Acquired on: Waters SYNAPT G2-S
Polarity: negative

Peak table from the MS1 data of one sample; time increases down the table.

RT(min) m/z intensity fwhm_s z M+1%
13.46 902.420 2.0e3 7 1 44
13.46 898.571 1.8e3 14 1 40
13.46 818.567 1.5e3 10 1 55
13.46 476.277 1.4e3 6 - -
13.46 820.461 1.4e3 6 1 45
13.46 714.506 1.4e3 11 1 59
13.46 847.477 1.4e3 5 1 75
13.46 528.308 1.3e3 10 1 38
13.46 480.308 1.3e3 7 - -
13.46 901.539 9.9e2 6 - -
13.46 873.504 9.1e2 6 - -
13.46 844.531 8.7e2 11 - -
13.46 588.328 8.4e2 6 1 40
13.46 967.533 7.7e2 4 1 53
13.46 478.292 7.6e2 8 - -
13.46 877.513 7.3e2 6 1 85
13.46 498.261 6.7e2 6 - -
13.46 860.505 6.0e2 3 - -
13.46 566.343 5.6e2 4 - -
13.46 552.307 5.2e2 5 - -
13.46 872.502 4.9e2 6 - -
13.46 568.360 4.5e2 8 - -
13.46 728.520 4.5e2 5 - -
13.46 829.646 3.6e2 9 - -
13.47 738.504 3.5e3 13 1 43
13.47 878.585 3.5e3 8 1 50
13.47 848.540 1.6e3 6 1 24
13.47 747.561 1.6e3 10 1 52
13.47 774.530 1.4e3 8 1 60
13.47 568.263 1.0e3 6 - -
13.47 279.233 1.0e3 8 - -
13.47 437.266 9.8e2 11 1 25
13.47 918.542 9.5e2 10 - -
13.47 592.263 8.8e2 6 - -
13.47 303.232 8.7e2 7 - -
13.47 612.328 8.0e2 6 - -
13.47 846.578 7.9e2 10 - -
13.47 687.542 7.7e2 7 - -
13.47 862.557 6.7e2 7 - -
13.47 846.473 6.7e2 6 - -
13.47 736.493 4.5e2 14 - -
13.47 811.527 3.8e2 8 - -
13.47 538.314 3.7e2 6 - -
13.49 249.079 1.7e3 11 2 32
13.49 774.521 1.4e3 10 1 58
13.49 497.166 1.2e3 9 1 36
13.49 194.906 1.2e3 13 - -
13.49 864.572 6.5e2 8 - -
13.49 893.530 4.1e2 7 - -
13.49 177.903 4.0e2 8 - -
13.49 234.064 3.9e2 12 - -
13.51 241.072 2.1e3 11 2 27
13.51 199.090 6.1e2 5 - -
13.51 938.530 5.6e2 10 - -
13.51 546.281 5.5e2 9 - -
13.51 192.083 5.4e2 11 - -
13.51 171.947 4.5e2 9 - -
13.51 981.516 4.0e2 6 - -
13.53 898.480 2.7e3 14 1 61
13.53 834.522 1.8e3 12 1 45
13.53 992.475 8.4e2 7 1 46
13.53 184.002 7.7e2 10 - -
13.53 779.560 7.5e2 8 - -
13.53 888.453 7.4e2 5 - -
13.53 531.274 6.8e2 7 - -
13.53 860.533 6.0e2 9 - -
13.53 919.542 5.4e2 6 - -
13.53 1060.467 5.2e2 6 - -
13.53 268.868 4.1e2 13 - -
13.53 956.432 3.6e2 8 - -
13.54 519.148 2.0e3 11 1 21
13.54 1034.453 1.1e3 10 1 48
13.54 992.486 4.1e2 14 1 95
13.57 274.885 2.2e3 16 - -
13.57 966.466 2.0e3 12 1 54
13.57 379.122 6.6e2 12 - -
13.57 1102.441 5.7e2 13 1 57
13.57 808.503 4.4e2 9 - -
13.59 357.141 6.1e2 13 - -
13.59 587.134 5.5e2 10 - -
13.61 178.067 6.7e2 18 - -
13.61 258.917 4.7e2 14 - -
13.61 275.885 3.7e2 17 - -
13.62 206.898 1.3e3 20 - -
13.62 102.957 6.2e2 27 - -
13.62 157.012 5.4e2 10 - -
13.62 928.576 4.0e2 6 - -
13.64 238.932 9.6e2 18 - -
13.64 614.821 5.4e2 17 - -
13.64 292.986 3.8e2 15 - -
13.66 296.616 9.3e2 15 - -
13.67 342.872 1.6e3 13 - -
13.69 306.919 1.2e3 12 - -
13.69 410.859 9.5e2 16 - -
13.69 478.847 7.6e2 14 - -
13.69 660.860 7.0e2 7 - -
13.69 818.783 6.5e2 12 - -
13.69 290.948 6.1e2 17 - -
13.69 682.808 5.8e2 15 - -
13.69 240.929 3.8e2 17 - -
